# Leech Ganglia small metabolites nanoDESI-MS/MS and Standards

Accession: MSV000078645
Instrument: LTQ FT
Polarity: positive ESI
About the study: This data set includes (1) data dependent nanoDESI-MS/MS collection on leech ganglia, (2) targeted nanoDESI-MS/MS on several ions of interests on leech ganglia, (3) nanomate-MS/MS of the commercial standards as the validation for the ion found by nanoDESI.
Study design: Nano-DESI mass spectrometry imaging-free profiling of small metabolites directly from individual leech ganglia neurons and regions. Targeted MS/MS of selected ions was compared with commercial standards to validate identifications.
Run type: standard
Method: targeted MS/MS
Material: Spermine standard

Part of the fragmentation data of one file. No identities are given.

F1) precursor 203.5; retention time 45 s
    55.6	166
    56.5	126
    58.4	137
    60.3	179
    61.4	181
    62.2	119
    63.3	176
    64.0	105
    64.9	125
    66.7	144
    69.4	148
    70.4	182
    71.4	116
    75.4	130
    76.5	120
    78.3	127
    79.6	120
    82.5	127
    96.0	84
    106.1	67
    118.1	59
    122.0	89
    129.1	999
    157.2	78

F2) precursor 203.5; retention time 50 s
    55.6	133
    56.5	145
    58.2	156
    59.2	143
    60.2	128
    61.3	117
    62.1	112
    63.2	145
    64.2	143
    65.2	149
    66.2	160
    67.2	123
    68.2	140
    69.1	161
    70.1	124
    71.1	170
    73.0	120
    78.6	130
    90.0	71
    91.1	143
    108.0	73
    115.9	109
    119.5	116
    129.1	999
    133.9	78
    203.1	338

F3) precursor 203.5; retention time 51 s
    55.6	139
    58.5	113
    59.4	163
    60.5	162
    61.4	145
    62.4	123
    63.4	170
    64.5	163
    65.5	105
    67.5	123
    68.7	148
    69.9	124
    71.1	117
    72.2	107
    73.1	106
    74.0	66
    75.0	112
    86.5	102
    89.8	105
    92.9	88
    105.9	79
    110.1	72
    129.1	999
    144.1	62
    149.2	65
    157.1	64
    184.1	64
    203.1	315

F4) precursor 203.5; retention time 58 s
    55.7	102
    56.6	145
    58.8	124
    59.8	132
    60.8	166
    62.6	108
    63.5	127
    64.5	139
    66.5	146
    67.5	131
    68.5	156
    70.5	132
    71.6	144
    72.7	157
    74.1	117
    74.9	77
    75.7	106
    82.8	107
    93.9	88
    94.9	89
    95.9	100
    97.1	141
    98.1	85
    100.9	113
    117.1	80
    119.0	74
    129.1	999
    203.1	351

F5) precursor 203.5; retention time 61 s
    55.7	124
    59.2	126
    60.3	129
    61.2	182
    63.3	146
    64.5	144
    65.5	135
    67.5	120
    68.5	126
    71.5	137
    72.5	144
    74.3	123
    75.5	137
    78.6	123
    79.8	129
    83.8	154
    84.9	155
    85.9	82
    123.1	60
    123.8	79
    129.1	999
    132.1	61
    133.1	56
    157.0	58
    203.1	390

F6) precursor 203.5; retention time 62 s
    56.2	77
    57.2	82
    58.4	90
    59.3	78
    60.4	100
    62.3	67
    63.1	74
    64.0	72
    64.9	77
    65.9	79
    66.9	83
    68.8	106
    69.7	66
    70.6	76
    71.6	78
    76.5	72
    79.6	70
    83.5	67
    91.0	44
    92.1	48
    95.2	78
    96.0	51
    123.1	57
    129.1	999
    142.9	49
    203.1	202

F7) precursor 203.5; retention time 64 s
    55.5	108
    57.8	90
    59.7	146
    60.7	126
    61.8	140
    62.7	96
    63.8	144
    64.8	123
    65.9	139
    66.9	108
    68.0	117
    70.0	161
    71.8	97
    74.0	104
    75.0	86
    77.0	89
    78.1	91
    83.1	109
    86.3	124
    87.3	100
    88.5	105
    91.4	96
    92.3	93
    100.5	92
    112.0	90
    115.4	90
    129.1	999
    203.1	327

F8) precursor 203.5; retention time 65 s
    56.7	187
    57.7	210
    58.9	307
    59.9	288
    61.0	216
    62.0	260
    63.2	366
    64.2	297
    66.0	246
    67.0	379
    68.0	328
    69.1	211
    72.8	275
    73.8	232
    74.8	360
    75.8	200
    76.8	188
    78.1	298
    79.1	248
    82.4	219
    83.4	251
    84.5	250
    85.6	238
    87.6	199
    89.7	189
    109.1	200
    129.1	999
    203.1	721

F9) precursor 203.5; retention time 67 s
    56.2	326
    57.3	381
    58.4	463
    60.6	344
    61.7	539
    62.7	372
    63.8	424
    64.7	380
    66.5	332
    68.5	313
    69.5	319
    70.5	330
    71.5	309
    72.6	318
    73.5	383
    75.4	305
    86.0	248
    87.0	265
    90.9	267
    92.9	251
    95.0	254
    111.2	193
    114.1	170
    129.1	325
    203.1	999

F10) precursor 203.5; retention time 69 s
    55.6	422
    57.6	372
    60.6	369
    61.6	505
    63.5	490
    64.6	387
    65.7	497
    66.7	491
    67.6	375
    68.5	453
    69.5	423
    72.2	459
    74.5	415
    76.6	440
    86.9	325
    87.9	329
    88.9	379
    92.7	398
    93.8	390
    94.9	341
    97.9	327
    99.0	314
    99.9	333
    102.9	261
    104.9	413
    105.9	275
    138.9	264
    203.2	999

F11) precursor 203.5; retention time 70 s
    55.6	557
    56.6	608
    59.5	727
    60.6	538
    61.4	592
    62.3	734
    63.5	999
    65.3	699
    66.2	519
    67.1	605
    68.1	821
    69.2	575
    71.0	526
    72.2	647
    74.1	620
    75.1	542
    77.0	477
    77.9	697
    79.1	500
    80.0	462
    82.3	532
    84.5	747
    85.3	557
    88.2	619
    90.1	512
    91.0	471
    97.7	520
    114.0	566

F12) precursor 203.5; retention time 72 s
    55.7	507
    56.6	340
    57.5	352
    58.6	451
    59.7	478
    63.5	500
    64.5	378
    65.5	487
    67.3	365
    68.4	467
    69.6	383
    70.7	459
    74.4	354
    75.6	356
    76.6	363
    77.5	342
    81.1	244
    82.0	242
    83.0	308
    84.0	303
    88.1	324
    91.0	367
    91.9	310
    93.1	352
    98.9	329
    104.0	278
    105.1	237
    203.1	999

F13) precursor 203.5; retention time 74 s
    55.5	593
    56.3	567
    58.0	464
    59.2	630
    60.1	525
    61.0	675
    62.1	621
    63.0	545
    64.2	610
    65.1	662
    66.0	834
    67.9	999
    69.8	646
    70.8	792
    73.5	759
    74.4	481
    75.4	467
    76.3	610
    78.1	681
    79.0	501
    80.2	588
    81.8	707
    82.9	490
    83.8	651
    87.1	547
    101.3	494
    135.2	468
    136.9	448

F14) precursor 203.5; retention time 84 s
    55.5	69
    56.6	95
    57.6	71
    58.8	101
    60.6	75
    62.5	80
    63.4	60
    64.4	83
    65.3	71
    67.6	91
    75.7	58
    77.8	65
    78.6	70
    81.6	58
    82.8	57
    83.9	69
    87.5	61
    119.0	40
    129.1	999
    203.1	171

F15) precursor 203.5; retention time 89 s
    55.6	95
    57.6	74
    58.6	103
    59.5	58
    61.4	61
    62.3	61
    63.3	94
    68.0	66
    71.1	83
    72.1	75
    73.8	65
    74.9	53
    76.0	62
    77.1	92
    78.2	71
    79.9	57
    80.8	58
    82.2	66
    84.0	56
    86.6	58
    89.7	66
    91.8	61
    92.9	60
    93.9	63
    97.0	51
    112.0	57
    129.1	999
    132.3	61
